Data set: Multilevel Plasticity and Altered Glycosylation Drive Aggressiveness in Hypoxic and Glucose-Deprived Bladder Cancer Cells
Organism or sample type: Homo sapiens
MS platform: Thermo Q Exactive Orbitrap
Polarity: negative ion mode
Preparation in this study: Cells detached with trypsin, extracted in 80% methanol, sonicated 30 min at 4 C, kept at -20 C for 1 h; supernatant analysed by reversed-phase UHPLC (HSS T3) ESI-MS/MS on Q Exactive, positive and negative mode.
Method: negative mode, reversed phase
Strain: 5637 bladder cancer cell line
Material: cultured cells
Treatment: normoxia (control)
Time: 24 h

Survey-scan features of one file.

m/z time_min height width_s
190.935 7.69 4.9e4 33
185.845 7.71 6.1e5 107
271.229 7.71 4.7e5 21
338.896 7.71 1.2e5 110
182.921 7.71 8.5e4 164
204.967 7.71 5.7e4 24
146.923 7.71 4.4e4 11
175.873 7.73 4.5e4 9
168.920 7.73 4.1e4 25
788.548 7.75 9.8e4 200
176.826 7.75 7.5e4 90
451.863 7.75 4.4e4 12
165.930 7.75 4.4e4 17
502.296 7.78 1.5e5 7
214.876 7.78 7.9e4 9
201.113 7.78 5.4e4 7
173.957 7.78 5.0e4 23
227.974 7.78 4.6e4 20
117.019 7.78 4.0e4 15
138.859 7.80 1.4e5 210
187.870 7.80 7.2e4 11
129.091 7.80 5.9e4 185
193.959 7.80 5.4e4 27
184.993 7.80 4.1e4 19
158.846 7.82 4.2e5 121
670.291 7.82 3.6e5 7
180.840 7.82 2.5e5 156
480.311 7.82 2.2e5 7
686.265 7.82 1.1e5 5
685.267 7.82 1.0e5 5
654.314 7.82 9.7e4 5
240.856 7.82 6.0e4 85
130.957 7.82 4.9e4 15
178.843 7.84 2.9e5 169
608.321 7.84 2.9e5 7
590.349 7.84 2.2e5 7
296.982 7.84 2.1e5 92
255.197 7.84 8.7e4 65
210.992 7.84 4.4e4 11
553.364 7.86 7.1e4 5
209.961 7.86 3.9e4 12
127.880 7.89 8.4e4 143
257.213 7.89 8.3e4 8
191.843 7.89 6.4e4 106
101.060 7.89 5.7e4 61
178.815 7.89 4.8e4 31
722.516 7.91 6.2e4 64
112.988 7.91 4.9e4 11
187.870 7.93 5.7e4 15
249.906 7.93 4.6e4 17
583.339 7.95 2.7e5 8
556.320 7.95 2.4e5 8
166.833 7.95 2.2e5 102
696.307 7.95 1.0e5 7
634.336 7.95 6.6e4 5
229.181 7.95 5.8e4 5
162.832 7.95 4.4e4 31
295.229 7.97 3.2e5 7
171.871 7.97 1.4e5 133
165.836 7.97 5.4e4 50
451.153 8.00 3.7e5 9
221.843 8.00 1.2e5 142
479.335 8.00 1.2e5 15
180.923 8.00 1.1e5 68
315.834 8.00 1.0e5 101
181.853 8.00 6.8e4 73
502.861 8.00 5.1e4 8
131.036 8.00 5.0e4 25
112.989 8.00 4.7e4 9
94.980 8.00 4.5e4 17
362.875 8.00 4.3e4 7
160.982 8.02 4.7e4 9
468.303 8.02 4.4e4 7
263.877 8.02 4.0e4 8
310.932 8.04 8.8e4 185
182.982 8.04 6.2e4 36
173.886 8.04 5.2e4 79
478.332 8.06 4.4e5 15
243.161 8.06 2.9e5 7
221.155 8.06 2.5e5 7
502.296 8.06 1.1e5 5
269.213 8.08 5.5e5 20
185.155 8.08 1.9e5 8
178.840 8.08 1.9e5 149
315.114 8.08 1.8e5 7
392.935 8.08 5.7e4 31
193.950 8.08 4.2e4 29
608.254 8.11 1.3e5 7
546.284 8.11 9.6e4 7
117.020 8.11 5.3e4 11
327.922 8.11 3.9e4 9
566.244 8.13 2.4e5 7
243.197 8.13 2.4e5 7
504.273 8.13 2.0e5 5
148.970 8.13 1.0e5 86
75.008 8.13 5.1e4 144
789.551 8.13 4.5e4 9
211.134 8.13 4.1e4 24
157.023 8.15 6.8e4 166
274.910 8.15 4.5e4 15
342.961 8.15 4.0e4 11
180.973 8.15 3.9e4 15
556.319 8.17 6.2e5 9
129.975 8.17 3.7e5 474
696.307 8.17 2.5e5 9
680.329 8.17 9.1e4 5
114.001 8.17 7.2e4 142
466.332 8.17 5.4e4 9
343.229 8.20 3.3e5 7
634.336 8.20 2.3e5 8
506.326 8.20 1.3e5 8
516.325 8.20 8.8e4 5
711.283 8.20 7.6e4 7
638.279 8.20 5.7e4 7
466.296 8.20 5.4e4 7
117.019 8.20 4.8e4 19
701.537 8.20 4.1e4 57
176.843 8.22 4.1e5 172
169.874 8.22 1.7e5 102
125.883 8.22 1.2e5 72
543.344 8.22 1.2e5 7
146.970 8.22 6.0e4 103
146.024 8.22 4.6e4 113
742.542 8.24 3.6e5 107
319.229 8.24 3.4e5 5
528.311 8.24 2.4e5 5
313.142 8.24 1.5e5 5
317.831 8.24 7.0e4 74
750.542 8.24 6.6e4 44
118.040 8.24 4.5e4 137
353.896 8.24 4.4e4 15
354.898 8.24 4.2e4 23
257.820 8.26 2.9e5 56
747.569 8.26 2.7e5 162
219.846 8.26 1.7e5 199
306.940 8.26 6.7e4 17
280.906 8.26 4.7e4 7
89.399 8.26 4.6e4 51
934.538 8.26 4.0e4 43
205.840 8.28 1.7e5 53
207.837 8.28 1.5e5 49
293.213 8.28 9.7e4 13
541.327 8.28 7.3e4 11
182.837 8.28 4.5e4 16
210.992 8.28 4.2e4 15
243.956 8.28 4.1e4 53
295.131 8.31 2.9e5 5
514.308 8.31 6.0e4 9
281.250 8.31 4.0e4 25
229.998 8.33 1.2e5 177
616.364 8.33 6.5e4 5
886.556 8.33 6.2e4 126
215.869 8.33 4.5e4 24
748.530 8.35 6.8e4 93
199.805 8.35 6.6e4 37
209.834 8.35 5.4e4 41
422.885 8.35 4.0e4 9
743.546 8.37 1.7e5 100
195.811 8.37 1.2e5 31
247.171 8.37 9.6e4 20
474.965 8.37 8.1e4 13
130.995 8.37 7.0e4 17
346.955 8.37 4.1e4 20
146.923 8.37 3.8e4 8
255.823 8.40 3.1e5 56
161.842 8.40 2.8e5 100
466.296 8.40 2.3e5 7
259.817 8.40 1.0e5 62
249.187 8.40 9.9e4 5
537.369 8.40 9.6e4 11
313.240 8.40 7.4e4 13
280.984 8.40 5.5e4 11
182.851 8.40 4.1e4 23
716.527 8.42 2.3e5 116
197.808 8.42 1.5e5 28
291.161 8.42 1.0e5 5
174.950 8.42 6.5e4 27
249.906 8.42 5.1e4 54
345.245 8.44 3.7e5 7
159.845 8.44 2.6e5 53
208.954 8.44 4.6e4 28
277.145 8.46 5.5e5 7
343.171 8.46 1.8e5 7
209.871 8.46 1.0e5 35
146.971 8.46 6.7e4 113
789.550 8.46 4.2e4 36
99.008 8.46 4.2e4 76
284.224 8.48 7.7e4 5
155.021 8.48 7.3e4 218
200.905 8.48 6.2e4 104
117.019 8.48 5.3e4 108
204.967 8.48 3.9e4 12
146.961 8.51 4.3e5 26
554.348 8.51 1.8e5 8
173.957 8.51 5.8e4 78
130.996 8.51 4.6e4 27
155.026 8.53 1.7e5 470
885.553 8.53 1.2e5 157
235.171 8.53 1.1e5 7
319.192 8.53 5.5e4 19
